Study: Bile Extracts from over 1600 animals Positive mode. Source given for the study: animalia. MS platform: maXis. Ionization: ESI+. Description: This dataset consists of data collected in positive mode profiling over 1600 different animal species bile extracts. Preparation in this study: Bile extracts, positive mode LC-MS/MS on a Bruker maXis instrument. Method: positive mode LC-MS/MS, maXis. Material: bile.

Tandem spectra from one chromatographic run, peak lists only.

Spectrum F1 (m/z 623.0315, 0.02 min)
125.991 = 0.06
269.936 = 0.06
287.947 = 0.06
289.942 = 0.10
290.925 = 0.07
331.952 = 0.16
351.962 = 0.13
393.970 = 0.31
413.977 = 0.21
415.971 = 0.16
455.988 = 0.25
457.983 = 0.10
475.994 = 0.31
477.990 = 0.47
540.006 = 1.00
541.008 = 0.12
558.017 = 0.37
623.031 = 0.66

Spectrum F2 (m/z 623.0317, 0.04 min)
287.948 = 0.04
289.942 = 0.07
290.928 = 0.05
331.953 = 0.12
351.960 = 0.10
393.970 = 0.24
413.977 = 0.16
415.974 = 0.13
455.987 = 0.21
457.985 = 0.06
475.993 = 0.21
477.991 = 0.40
478.971 = 0.05
540.006 = 1.00
541.009 = 0.13
558.016 = 0.31
559.019 = 0.06
623.031 = 0.89

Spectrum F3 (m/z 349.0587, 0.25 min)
104.105 = 0.13
169.981 = 0.03
198.968 = 0.04
203.047 = 0.04
211.986 = 0.03
213.960 = 0.02
214.006 = 0.35
221.018 = 1.00
222.015 = 0.05
223.028 = 0.02
280.092 = 0.22
281.097 = 0.04

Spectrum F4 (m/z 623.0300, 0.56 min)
269.933 = 0.05
289.944 = 0.08
329.959 = 0.05
331.952 = 0.11
351.959 = 0.11
393.971 = 0.24
395.966 = 0.05
413.976 = 0.15
415.974 = 0.18
455.988 = 0.20
457.983 = 0.06
475.993 = 0.23
477.990 = 0.42
478.988 = 0.06
540.006 = 1.00
541.010 = 0.12
558.018 = 0.34
623.033 = 0.99

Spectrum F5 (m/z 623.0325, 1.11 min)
269.939 = 0.05
289.943 = 0.08
291.937 = 0.05
331.952 = 0.13
351.958 = 0.09
373.964 = 0.05
393.968 = 0.22
413.977 = 0.16
415.974 = 0.15
455.988 = 0.21
457.980 = 0.07
475.992 = 0.23
477.989 = 0.41
478.983 = 0.05
540.006 = 1.00
541.009 = 0.12
558.017 = 0.31
623.033 = 0.86

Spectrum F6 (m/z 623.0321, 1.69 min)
269.940 = 0.05
287.949 = 0.05
289.941 = 0.08
290.925 = 0.05
331.954 = 0.12
351.959 = 0.09
373.964 = 0.05
393.972 = 0.25
413.976 = 0.17
415.971 = 0.15
455.989 = 0.22
457.981 = 0.06
475.991 = 0.21
477.989 = 0.41
540.005 = 1.00
541.012 = 0.11
558.018 = 0.36
623.032 = 0.91

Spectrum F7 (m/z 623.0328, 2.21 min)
125.991 = 0.05
289.941 = 0.08
331.954 = 0.11
351.960 = 0.10
373.962 = 0.07
393.970 = 0.28
395.964 = 0.05
413.977 = 0.15
415.971 = 0.17
455.987 = 0.19
457.986 = 0.08
475.993 = 0.23
477.990 = 0.43
478.989 = 0.05
540.006 = 1.00
541.010 = 0.13
558.019 = 0.38
623.032 = 0.97

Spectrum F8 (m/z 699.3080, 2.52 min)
146.982 = 0.17
185.091 = 0.06
301.063 = 0.09
321.143 = 0.31
365.244 = 0.05
376.792 = 0.05
421.149 = 0.08
421.233 = 1.00
422.233 = 0.33
423.225 = 0.10
445.152 = 0.05
513.271 = 0.07
644.028 = 0.07

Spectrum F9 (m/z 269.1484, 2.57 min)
95.055 = 0.40
122.063 = 0.46
138.052 = 0.54
150.049 = 1.00
161.089 = 0.59
167.034 = 0.48
172.090 = 0.45
177.065 = 0.41
189.105 = 0.42
206.119 = 0.71
214.094 = 0.74
228.099 = 0.45
229.108 = 0.42
234.113 = 0.58
240.118 = 0.59
252.114 = 0.97
253.117 = 0.65
269.150 = 0.77

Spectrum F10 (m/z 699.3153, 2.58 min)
146.981 = 0.11
205.057 = 0.05
221.009 = 0.05
321.107 = 0.06
321.144 = 0.20
322.140 = 0.04
346.983 = 0.05
421.158 = 0.11
421.235 = 1.00
422.225 = 0.22
515.216 = 0.04
549.085 = 0.04
602.026 = 0.04
643.909 = 0.05

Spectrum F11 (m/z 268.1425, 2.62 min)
138.054 = 0.04
139.105 = 0.04
150.058 = 0.09
169.099 = 0.03
178.031 = 0.04
179.091 = 0.04
179.122 = 0.03
187.089 = 0.07
189.065 = 0.05
206.092 = 0.04
223.065 = 0.05
226.078 = 0.04
227.094 = 0.09
239.076 = 0.04
252.114 = 0.04
253.120 = 0.06
254.109 = 0.03
268.146 = 1.00

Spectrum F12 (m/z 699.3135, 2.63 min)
159.040 = 0.04
232.097 = 0.04
301.076 = 0.10
321.140 = 0.21
322.146 = 0.09
349.058 = 0.05
421.110 = 0.05
421.231 = 1.00
422.186 = 0.06
422.242 = 0.11
471.191 = 0.04
640.979 = 0.06
652.969 = 0.04

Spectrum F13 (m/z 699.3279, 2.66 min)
146.982 = 0.09
203.043 = 0.03
221.052 = 0.08
225.123 = 0.02
301.064 = 0.05
321.065 = 0.03
321.138 = 0.21
322.145 = 0.07
323.148 = 0.03
338.093 = 0.02
355.124 = 0.02
371.080 = 0.02
421.147 = 0.06
421.235 = 1.00
422.230 = 0.25
423.241 = 0.04
450.880 = 0.02
463.496 = 0.02

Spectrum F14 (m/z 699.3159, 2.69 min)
115.038 = 0.04
146.978 = 0.04
203.046 = 0.03
221.044 = 0.05
301.044 = 0.04
301.067 = 0.05
301.095 = 0.05
321.063 = 0.04
321.108 = 0.08
321.144 = 0.26
322.144 = 0.07
421.231 = 1.00
422.173 = 0.05
422.239 = 0.19
423.237 = 0.07
457.031 = 0.03
621.983 = 0.03
622.027 = 0.04

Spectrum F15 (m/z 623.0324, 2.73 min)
287.947 = 0.05
289.942 = 0.09
290.927 = 0.06
331.952 = 0.13
351.962 = 0.09
393.967 = 0.21
395.966 = 0.05
413.975 = 0.14
415.971 = 0.13
455.987 = 0.19
457.981 = 0.08
475.993 = 0.26
477.991 = 0.39
478.988 = 0.06
540.006 = 1.00
541.009 = 0.11
558.017 = 0.37
623.031 = 0.87

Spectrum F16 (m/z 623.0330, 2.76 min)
125.991 = 0.05
289.941 = 0.08
290.926 = 0.05
291.942 = 0.05
331.955 = 0.10
351.961 = 0.10
393.970 = 0.24
395.967 = 0.05
413.977 = 0.15
415.974 = 0.14
455.990 = 0.21
457.984 = 0.08
475.993 = 0.25
477.989 = 0.43
540.006 = 1.00
541.008 = 0.11
558.016 = 0.31
623.032 = 0.89

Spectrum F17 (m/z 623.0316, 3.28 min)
289.943 = 0.06
331.955 = 0.15
351.960 = 0.09
353.953 = 0.05
393.970 = 0.24
395.964 = 0.05
413.977 = 0.19
415.973 = 0.17
455.986 = 0.22
457.984 = 0.07
475.994 = 0.26
477.988 = 0.47
478.981 = 0.05
540.005 = 0.97
541.007 = 0.17
558.020 = 0.38
559.015 = 0.05
623.031 = 1.00

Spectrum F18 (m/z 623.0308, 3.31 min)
287.947 = 0.05
289.940 = 0.07
291.940 = 0.06
331.954 = 0.11
351.961 = 0.09
353.956 = 0.05
393.971 = 0.23
395.965 = 0.05
413.976 = 0.16
415.970 = 0.14
455.989 = 0.19
457.988 = 0.05
475.992 = 0.24
477.988 = 0.38
540.006 = 1.00
541.008 = 0.11
558.014 = 0.29
623.031 = 0.86

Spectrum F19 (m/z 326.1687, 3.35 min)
120.053 = 0.16
120.078 = 0.54
129.102 = 0.51
152.055 = 0.17
153.067 = 0.30
166.088 = 0.26
175.020 = 0.15
195.114 = 0.18
215.115 = 0.15
217.078 = 0.42
222.112 = 0.20
233.033 = 1.00
237.106 = 0.22
240.142 = 0.16
251.049 = 0.63
265.043 = 0.19
267.121 = 0.19
279.092 = 0.15

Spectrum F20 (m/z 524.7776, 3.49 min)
136.077 = 0.14
159.111 = 0.12
171.147 = 0.09
173.133 = 0.09
199.143 = 0.14
215.140 = 0.12
253.198 = 0.12
254.206 = 0.10
255.171 = 0.10
255.215 = 0.11
271.203 = 0.12
279.212 = 0.25
280.202 = 0.08
284.125 = 0.09
297.219 = 1.00
298.227 = 0.14
315.234 = 0.18
332.263 = 0.11

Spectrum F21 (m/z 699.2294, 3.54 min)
145.052 = 0.02
185.042 = 0.05
347.093 = 0.06
365.102 = 0.06
457.218 = 0.03
619.271 = 1.00
620.166 = 0.03
620.275 = 0.32
621.289 = 0.07
699.228 = 0.39

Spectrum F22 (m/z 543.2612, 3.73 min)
109.102 = 0.08
141.020 = 0.12
145.103 = 0.08
149.137 = 0.08
161.094 = 0.08
227.140 = 0.10
253.191 = 0.18
255.206 = 0.27
271.207 = 0.49
272.207 = 0.16
283.206 = 0.08
295.190 = 0.13
297.222 = 0.14
299.243 = 0.08
313.219 = 0.35
314.220 = 0.08
331.225 = 1.00
332.226 = 0.17

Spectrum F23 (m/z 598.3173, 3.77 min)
136.074 = 0.67
159.090 = 0.18
171.117 = 0.15
171.149 = 0.85
199.144 = 1.00
233.133 = 0.14
235.123 = 0.11
256.147 = 0.25
284.138 = 0.11
317.188 = 0.13
337.246 = 0.12
417.724 = 0.12
499.248 = 0.16
551.278 = 0.20
551.301 = 0.22
572.265 = 0.11
573.261 = 0.11
595.303 = 0.13

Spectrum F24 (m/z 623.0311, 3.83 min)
287.945 = 0.05
289.944 = 0.08
290.930 = 0.05
329.957 = 0.05
331.953 = 0.11
351.961 = 0.09
373.966 = 0.05
393.972 = 0.21
413.974 = 0.16
415.971 = 0.15
455.987 = 0.19
457.987 = 0.08
475.994 = 0.25
477.990 = 0.40
540.006 = 1.00
541.011 = 0.13
558.016 = 0.32
623.032 = 0.87

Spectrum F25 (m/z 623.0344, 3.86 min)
125.991 = 0.05
289.944 = 0.06
309.953 = 0.05
329.959 = 0.05
331.953 = 0.13
351.960 = 0.09
353.952 = 0.05
393.970 = 0.24
413.977 = 0.15
415.969 = 0.12
455.986 = 0.21
457.984 = 0.07
475.990 = 0.24
477.990 = 0.38
540.007 = 1.00
541.009 = 0.10
558.019 = 0.35
623.033 = 0.85

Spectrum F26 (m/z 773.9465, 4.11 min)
319.240 = 0.03
337.251 = 0.16
338.254 = 0.04
462.265 = 1.00
463.268 = 0.29
464.267 = 0.09
480.276 = 0.42
481.280 = 0.13
482.278 = 0.04
498.286 = 0.28
499.290 = 0.09
500.287 = 0.02
516.297 = 0.11
517.301 = 0.04

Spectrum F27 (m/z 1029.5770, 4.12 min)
337.251 = 0.11
338.255 = 0.03
462.266 = 1.00
463.269 = 0.26
464.268 = 0.06
480.276 = 0.49
481.279 = 0.13
482.279 = 0.03
498.286 = 0.34
499.290 = 0.09
516.297 = 0.13
517.301 = 0.03

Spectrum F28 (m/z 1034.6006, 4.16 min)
319.241 = 0.02
337.251 = 0.12
338.255 = 0.04
462.266 = 1.00
463.269 = 0.32
464.267 = 0.09
465.270 = 0.02
480.276 = 0.51
481.280 = 0.17
482.278 = 0.05
498.286 = 0.33
499.290 = 0.11
500.288 = 0.03
516.297 = 0.13
517.300 = 0.04
1031.593 = 0.07
1032.597 = 0.05

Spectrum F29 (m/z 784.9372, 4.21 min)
337.252 = 0.21
395.247 = 0.04
413.259 = 0.07
462.266 = 1.00
463.270 = 0.29
464.270 = 0.09
480.275 = 0.41
481.281 = 0.12
498.288 = 0.22
499.292 = 0.07
502.258 = 0.09
516.297 = 0.08
520.268 = 0.21
521.279 = 0.07
538.136 = 0.04
538.280 = 1.00
539.283 = 0.32
540.278 = 0.09

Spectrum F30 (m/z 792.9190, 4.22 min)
227.138 = 0.04
337.252 = 0.17
338.256 = 0.05
462.267 = 1.00
463.271 = 0.20
464.265 = 0.08
480.274 = 0.33
481.279 = 0.08
482.283 = 0.04
498.287 = 0.15
499.287 = 0.03
500.212 = 0.10
516.282 = 0.05
518.230 = 0.04
520.268 = 0.04
538.282 = 0.14
539.280 = 0.04
554.249 = 0.07

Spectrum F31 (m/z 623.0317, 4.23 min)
287.948 = 0.05
289.943 = 0.07
290.926 = 0.06
331.953 = 0.11
333.949 = 0.05
351.959 = 0.10
373.963 = 0.05
393.970 = 0.24
413.977 = 0.16
415.970 = 0.14
455.988 = 0.21
457.982 = 0.07
475.993 = 0.25
477.989 = 0.43
540.007 = 1.00
541.010 = 0.11
558.017 = 0.34
623.032 = 0.95

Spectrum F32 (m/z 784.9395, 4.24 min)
337.252 = 0.16
338.258 = 0.05
413.267 = 0.07
462.266 = 0.93
463.270 = 0.28
464.272 = 0.07
480.277 = 0.42
481.275 = 0.12
482.267 = 0.05
498.285 = 0.24
499.287 = 0.07
502.259 = 0.11
516.300 = 0.10
520.268 = 0.19
521.270 = 0.05
538.280 = 1.00
539.286 = 0.28
540.278 = 0.08

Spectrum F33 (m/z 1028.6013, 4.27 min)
337.253 = 0.06
462.266 = 0.95
463.269 = 0.22
464.267 = 0.04
480.276 = 1.00
481.280 = 0.21
482.276 = 0.04
498.288 = 0.99
499.291 = 0.21
500.284 = 0.04
516.298 = 0.52
517.301 = 0.12
518.295 = 0.02
1013.585 = 0.05

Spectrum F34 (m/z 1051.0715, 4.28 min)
462.267 = 1.00
463.272 = 0.23
464.268 = 0.09
480.276 = 0.86
481.280 = 0.29
482.279 = 0.07
498.286 = 0.85
499.292 = 0.26
500.291 = 0.09
516.300 = 0.55
517.301 = 0.15
518.294 = 0.08
533.328 = 0.10
538.280 = 0.98
539.282 = 0.22
540.272 = 0.07
1031.589 = 0.23
1032.597 = 0.18

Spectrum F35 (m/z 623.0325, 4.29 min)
289.945 = 0.08
290.926 = 0.05
331.952 = 0.13
351.958 = 0.11
353.955 = 0.05
373.965 = 0.05
393.971 = 0.26
413.978 = 0.16
415.971 = 0.15
455.986 = 0.20
457.984 = 0.07
475.994 = 0.29
477.988 = 0.41
478.985 = 0.05
540.006 = 0.99
541.010 = 0.13
558.019 = 0.35
623.032 = 1.00

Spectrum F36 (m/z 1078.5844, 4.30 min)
319.242 = 0.02
337.251 = 0.21
338.252 = 0.05
462.266 = 1.00
463.270 = 0.29
464.269 = 0.08
480.179 = 0.03
480.277 = 0.44
481.276 = 0.15
482.280 = 0.05
498.288 = 0.17
499.291 = 0.06
500.271 = 0.02
516.297 = 0.07
517.304 = 0.02
538.283 = 0.06
560.266 = 0.06

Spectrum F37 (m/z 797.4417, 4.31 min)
319.237 = 0.04
337.249 = 0.27
338.256 = 0.09
462.263 = 1.00
463.269 = 0.34
464.265 = 0.12
465.269 = 0.04
480.279 = 0.52
481.272 = 0.16
482.278 = 0.04
498.289 = 0.23
499.294 = 0.06
516.287 = 0.10
520.252 = 0.05
538.281 = 0.18
539.286 = 0.07
540.288 = 0.05
560.259 = 0.04

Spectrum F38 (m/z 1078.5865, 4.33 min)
301.253 = 0.06
337.252 = 0.23
462.267 = 1.00
463.270 = 0.31
464.263 = 0.12
480.273 = 0.37
481.280 = 0.14
498.279 = 0.20
499.288 = 0.10
516.301 = 0.14
538.283 = 0.10
539.288 = 0.07
540.295 = 0.06
554.248 = 0.11
560.270 = 0.29
561.255 = 0.12
570.219 = 0.21
571.234 = 0.05

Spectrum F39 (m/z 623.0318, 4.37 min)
269.936 = 0.05
289.942 = 0.07
311.946 = 0.05
331.953 = 0.13
333.950 = 0.05
351.959 = 0.11
353.956 = 0.05
393.969 = 0.25
413.976 = 0.14
415.973 = 0.15
455.987 = 0.20
457.981 = 0.07
475.994 = 0.24
477.988 = 0.45
540.006 = 1.00
541.007 = 0.12
558.018 = 0.37
623.031 = 0.86

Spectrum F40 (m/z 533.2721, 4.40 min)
126.023 = 0.05
147.118 = 0.04
148.003 = 0.05
199.023 = 0.12
208.064 = 0.08
209.134 = 0.06
211.150 = 0.05
227.142 = 0.07
319.238 = 0.08
337.252 = 0.20
338.246 = 0.07
357.239 = 1.00
358.239 = 0.23
375.239 = 0.05
462.269 = 0.36
463.268 = 0.11
500.202 = 0.05
533.270 = 0.71

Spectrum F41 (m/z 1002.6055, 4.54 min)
339.267 = 0.02
464.282 = 1.00
465.285 = 0.32
466.283 = 0.09
482.292 = 0.15
483.296 = 0.05
500.302 = 0.03

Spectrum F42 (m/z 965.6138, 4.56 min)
319.241 = 0.04
337.251 = 0.19
338.254 = 0.05
412.283 = 1.00
413.286 = 0.29
414.289 = 0.04
430.293 = 0.68
431.296 = 0.19
432.301 = 0.03
448.304 = 0.25
449.307 = 0.07
464.282 = 0.19
465.284 = 0.06
466.314 = 0.28
467.318 = 0.08
482.291 = 0.03

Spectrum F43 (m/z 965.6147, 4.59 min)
319.240 = 0.04
337.252 = 0.21
338.253 = 0.06
412.283 = 1.00
413.287 = 0.30
414.291 = 0.05
430.293 = 0.65
431.298 = 0.19
432.300 = 0.02
448.304 = 0.22
449.307 = 0.06
464.283 = 0.26
465.283 = 0.07
466.315 = 0.20
467.319 = 0.05
482.289 = 0.03

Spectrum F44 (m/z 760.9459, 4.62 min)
148.003 = 0.03
339.271 = 0.04
462.269 = 0.04
464.280 = 1.00
465.284 = 0.27
466.280 = 0.08
467.282 = 0.02
482.291 = 0.13
483.290 = 0.03
486.266 = 0.26
487.269 = 0.06
500.302 = 0.03
504.275 = 0.25
505.274 = 0.07
506.275 = 0.03
522.285 = 0.56
523.289 = 0.18
524.286 = 0.06

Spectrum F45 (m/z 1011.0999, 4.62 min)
462.261 = 0.04
464.281 = 1.00
465.284 = 0.28
466.284 = 0.09
480.276 = 0.05
482.294 = 0.38
483.296 = 0.11
498.283 = 0.04
500.304 = 0.18
501.306 = 0.06
504.274 = 0.08
505.276 = 0.03
516.300 = 0.03
522.286 = 0.77
523.290 = 0.24
524.286 = 0.09
999.599 = 0.08
1000.616 = 0.04

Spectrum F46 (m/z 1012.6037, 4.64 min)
257.224 = 0.03
339.265 = 0.03
462.264 = 0.03
464.281 = 1.00
465.285 = 0.30
466.284 = 0.08
482.291 = 0.13
483.296 = 0.04
486.265 = 0.03
500.302 = 0.03
504.277 = 0.03
522.284 = 0.10
523.287 = 0.03

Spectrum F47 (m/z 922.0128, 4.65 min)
116.079 = 0.01
175.141 = 0.01
258.225 = 0.01
301.248 = 0.01
317.255 = 0.01
393.193 = 0.01
421.239 = 0.01
425.216 = 0.01
425.246 = 0.01
464.280 = 0.12
465.288 = 0.04
466.279 = 0.02
482.293 = 0.01
484.068 = 0.01
522.291 = 0.02
677.984 = 0.02
789.991 = 0.03
922.011 = 1.00

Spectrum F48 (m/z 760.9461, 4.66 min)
148.005 = 0.04
339.270 = 0.04
462.264 = 0.04
464.282 = 1.00
465.284 = 0.30
466.278 = 0.09
467.287 = 0.03
482.293 = 0.12
483.297 = 0.04
486.264 = 0.24
487.271 = 0.09
500.308 = 0.04
504.274 = 0.28
505.277 = 0.06
506.270 = 0.04
522.285 = 0.58
523.289 = 0.14
524.291 = 0.05

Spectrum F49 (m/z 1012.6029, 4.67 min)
339.267 = 0.03
462.264 = 0.08
464.281 = 1.00
465.284 = 0.28
466.286 = 0.08
480.277 = 0.02
482.292 = 0.13
483.293 = 0.04
486.265 = 0.06
500.301 = 0.05
504.274 = 0.07
522.286 = 0.21
523.290 = 0.06
524.284 = 0.02

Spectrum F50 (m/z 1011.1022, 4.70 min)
462.268 = 0.07
464.281 = 1.00
465.282 = 0.29
466.286 = 0.08
480.283 = 0.05
482.293 = 0.46
483.293 = 0.12
484.299 = 0.05
498.291 = 0.05
500.305 = 0.41
501.304 = 0.11
502.302 = 0.03
504.274 = 0.07
522.286 = 0.57
523.286 = 0.18
524.282 = 0.07
999.607 = 0.08
1000.604 = 0.03

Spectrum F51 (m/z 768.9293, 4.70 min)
208.068 = 0.02
339.268 = 0.06
464.281 = 1.00
465.284 = 0.30
466.285 = 0.10
482.287 = 0.11
483.298 = 0.05
486.269 = 0.06
500.304 = 0.05
502.227 = 0.05
504.270 = 0.10
522.215 = 0.04
522.286 = 0.24
523.296 = 0.07
524.289 = 0.03
538.275 = 0.02
544.264 = 0.04

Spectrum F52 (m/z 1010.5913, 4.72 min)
462.271 = 0.02
464.281 = 1.00
465.286 = 0.33
466.285 = 0.07
467.286 = 0.02
482.293 = 0.37
483.296 = 0.09
484.292 = 0.03
500.304 = 0.39
501.309 = 0.12
502.304 = 0.03
522.284 = 0.17
523.291 = 0.06
999.604 = 0.02

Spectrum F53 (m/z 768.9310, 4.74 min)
208.061 = 0.03
285.258 = 0.04
339.268 = 0.05
464.174 = 0.04
464.282 = 1.00
465.284 = 0.29
466.291 = 0.07
482.295 = 0.08
483.302 = 0.04
486.259 = 0.06
500.306 = 0.08
502.243 = 0.04
504.269 = 0.07
522.286 = 0.22
523.295 = 0.05
538.256 = 0.12
539.252 = 0.04
544.261 = 0.05

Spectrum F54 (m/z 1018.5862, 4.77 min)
397.273 = 0.04
462.264 = 0.10
464.281 = 0.53
465.287 = 0.16
466.285 = 0.06
480.279 = 0.08
481.277 = 0.04
482.293 = 0.25
483.298 = 0.08
484.296 = 0.03
498.285 = 0.08
500.304 = 0.33
501.303 = 0.11
504.274 = 0.08
516.294 = 0.03
522.285 = 1.00
523.286 = 0.22
524.285 = 0.05

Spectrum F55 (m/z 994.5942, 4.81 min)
339.266 = 0.05
464.281 = 1.00
465.285 = 0.25
466.283 = 0.07
482.291 = 0.15
483.295 = 0.03
500.302 = 0.11
501.305 = 0.02

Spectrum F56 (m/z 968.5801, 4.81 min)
257.226 = 0.05
283.240 = 0.06
301.252 = 0.10
339.267 = 0.05
412.278 = 0.07
413.285 = 0.02
430.297 = 0.03
464.282 = 1.00
465.283 = 0.32
466.279 = 0.11
482.294 = 0.14
483.294 = 0.05
500.306 = 0.09

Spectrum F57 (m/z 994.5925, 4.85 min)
126.020 = 0.02
159.029 = 0.02
285.257 = 0.12
286.260 = 0.03
339.268 = 0.05
426.300 = 0.02
464.282 = 1.00
465.286 = 0.25
466.282 = 0.05
482.293 = 0.13
483.292 = 0.03
500.299 = 0.08
501.297 = 0.02
502.312 = 0.14
503.321 = 0.03

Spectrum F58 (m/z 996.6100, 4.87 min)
126.021 = 0.02
285.265 = 0.02
339.273 = 0.04
444.300 = 0.02
462.273 = 0.03
464.282 = 1.00
465.287 = 0.28
466.275 = 0.05
482.293 = 0.12
483.291 = 0.04
500.305 = 0.08
501.292 = 0.04
502.308 = 0.10
503.289 = 0.02
503.319 = 0.02

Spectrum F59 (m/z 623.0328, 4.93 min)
287.947 = 0.05
289.944 = 0.06
290.930 = 0.05
331.952 = 0.11
351.959 = 0.09
393.968 = 0.21
395.968 = 0.05
413.977 = 0.14
415.973 = 0.14
455.986 = 0.20
457.981 = 0.06
475.995 = 0.20
477.991 = 0.43
478.987 = 0.05
540.007 = 0.93
541.010 = 0.11
558.019 = 0.32
623.033 = 1.00

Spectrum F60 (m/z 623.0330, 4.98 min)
287.945 = 0.05
289.943 = 0.07
291.940 = 0.05
331.955 = 0.13
333.949 = 0.05
351.959 = 0.08
353.953 = 0.05
393.971 = 0.22
413.975 = 0.14
415.974 = 0.15
455.989 = 0.22
457.983 = 0.06
475.997 = 0.25
477.989 = 0.43
540.006 = 1.00
541.006 = 0.10
558.019 = 0.32
623.032 = 0.99

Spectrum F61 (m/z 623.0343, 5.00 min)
289.943 = 0.07
329.957 = 0.05
331.955 = 0.13
351.961 = 0.09
373.964 = 0.05
393.971 = 0.21
413.978 = 0.15
415.974 = 0.13
455.987 = 0.20
457.984 = 0.06
475.995 = 0.21
477.988 = 0.36
478.985 = 0.05
540.006 = 0.95
541.006 = 0.16
558.017 = 0.33
559.023 = 0.05
623.033 = 1.00

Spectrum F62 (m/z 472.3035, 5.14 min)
107.089 = 0.05
159.113 = 0.04
161.135 = 0.05
173.078 = 0.04
174.141 = 0.04
185.102 = 0.07
201.164 = 0.06
253.196 = 0.11
267.182 = 0.04
271.175 = 0.07
397.268 = 0.09
398.278 = 0.05
414.298 = 0.04
454.255 = 0.05
454.306 = 0.15
470.279 = 0.09
470.350 = 0.09
472.307 = 1.00

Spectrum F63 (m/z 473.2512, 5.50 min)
109.092 = 0.07
114.037 = 0.05
133.095 = 0.06
135.120 = 0.07
163.006 = 0.12
181.003 = 0.08
185.076 = 0.11
187.154 = 0.05
199.023 = 1.00
201.172 = 0.07
216.985 = 0.06
217.028 = 0.17
335.258 = 0.06
457.327 = 0.05
470.268 = 0.06
470.369 = 0.13
471.317 = 0.07
473.247 = 0.23

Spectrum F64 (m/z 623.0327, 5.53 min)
287.943 = 0.06
289.943 = 0.06
324.286 = 0.05
331.956 = 0.13
351.961 = 0.09
393.972 = 0.25
413.974 = 0.16
415.978 = 0.10
455.986 = 0.22
457.988 = 0.06
475.992 = 0.22
477.987 = 0.36
478.985 = 0.06
540.007 = 1.00
541.004 = 0.10
558.016 = 0.31
559.015 = 0.05
623.032 = 0.95

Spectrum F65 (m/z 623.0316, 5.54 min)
269.937 = 0.06
287.949 = 0.05
289.945 = 0.05
331.955 = 0.13
351.957 = 0.09
353.959 = 0.07
391.979 = 0.06
393.968 = 0.21
413.975 = 0.14
415.971 = 0.13
455.984 = 0.18
457.987 = 0.06
475.992 = 0.24
477.988 = 0.31
540.006 = 1.00
541.005 = 0.10
558.016 = 0.31
623.033 = 0.89

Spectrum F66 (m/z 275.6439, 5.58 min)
95.084 = 0.16
104.105 = 0.17
135.117 = 0.17
175.146 = 0.10
184.072 = 0.37
214.918 = 0.13
214.943 = 0.16
232.938 = 0.09
237.992 = 0.10
240.094 = 0.31
252.950 = 0.14
256.001 = 1.00
257.006 = 0.13
257.230 = 0.19
258.048 = 0.10
270.965 = 0.26
273.985 = 0.11
274.017 = 0.29

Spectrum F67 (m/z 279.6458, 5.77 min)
104.106 = 0.19
124.997 = 0.06
131.004 = 0.06
136.927 = 0.06
149.013 = 0.16
162.949 = 0.05
167.023 = 0.09
184.073 = 1.00
185.076 = 0.06
190.954 = 0.09
198.969 = 0.05
210.964 = 0.05
216.978 = 0.21
228.978 = 0.21
240.097 = 0.10
244.023 = 0.08
246.996 = 0.05
258.031 = 0.05

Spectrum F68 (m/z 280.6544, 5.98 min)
98.986 = 0.05
104.100 = 0.07
124.999 = 0.28
131.002 = 0.07
149.020 = 0.07
167.026 = 0.08
172.958 = 0.06
181.026 = 0.33
182.030 = 0.05
184.073 = 1.00
190.960 = 0.10
216.979 = 0.22
228.981 = 0.15
239.995 = 0.05
240.100 = 0.51
246.993 = 0.06
258.039 = 0.07
259.109 = 0.05

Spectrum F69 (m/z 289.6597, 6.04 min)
104.105 = 0.19
124.996 = 0.22
164.989 = 0.16
167.016 = 0.17
181.029 = 0.17
184.073 = 0.74
188.921 = 0.14
214.939 = 0.55
216.979 = 0.19
226.940 = 0.15
237.997 = 0.16
240.096 = 0.61
240.959 = 0.13
252.955 = 0.26
256.001 = 1.00
257.004 = 0.14
270.960 = 0.31
274.007 = 0.51

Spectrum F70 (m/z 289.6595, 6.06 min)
104.106 = 0.17
124.999 = 0.11
149.006 = 0.08
165.033 = 0.08
181.023 = 0.11
184.073 = 0.62
214.942 = 0.28
232.945 = 0.13
237.994 = 0.23
240.101 = 0.52
240.951 = 0.12
241.110 = 0.11
252.959 = 0.12
256.002 = 1.00
257.004 = 0.22
270.969 = 0.40
274.014 = 0.38
275.009 = 0.10

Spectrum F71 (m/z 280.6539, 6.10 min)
104.106 = 0.28
112.986 = 0.08
125.002 = 0.09
130.999 = 0.11
136.931 = 0.08
149.014 = 0.14
167.020 = 0.11
184.073 = 1.00
190.963 = 0.18
192.958 = 0.08
198.969 = 0.10
216.980 = 0.31
224.105 = 0.08
228.979 = 0.34
240.092 = 0.11
244.024 = 0.09
246.989 = 0.07
258.042 = 0.11

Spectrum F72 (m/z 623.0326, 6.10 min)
248.980 = 0.05
289.945 = 0.07
311.951 = 0.05
331.956 = 0.13
351.958 = 0.10
353.960 = 0.06
393.970 = 0.23
413.978 = 0.13
415.971 = 0.14
455.988 = 0.19
457.985 = 0.08
475.996 = 0.23
477.989 = 0.42
478.980 = 0.06
540.005 = 1.00
541.008 = 0.10
558.016 = 0.33
623.035 = 1.00

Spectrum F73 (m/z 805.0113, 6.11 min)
104.108 = 0.32
184.049 = 0.09
184.073 = 0.31
198.057 = 0.03
339.254 = 0.03
339.286 = 0.03
421.242 = 0.08
422.238 = 0.04
485.203 = 0.11
485.263 = 0.39
486.260 = 0.09
487.269 = 0.04
522.355 = 0.15
544.182 = 0.03
544.339 = 1.00
545.235 = 0.03
545.342 = 0.34
546.333 = 0.04

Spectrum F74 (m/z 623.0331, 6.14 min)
184.074 = 0.11
291.939 = 0.06
331.953 = 0.11
351.964 = 0.10
353.956 = 0.05
373.967 = 0.06
393.969 = 0.21
395.971 = 0.06
413.980 = 0.11
415.973 = 0.12
455.983 = 0.17
457.988 = 0.08
475.989 = 0.23
477.991 = 0.38
540.006 = 0.88
541.013 = 0.11
558.016 = 0.31
623.033 = 1.00
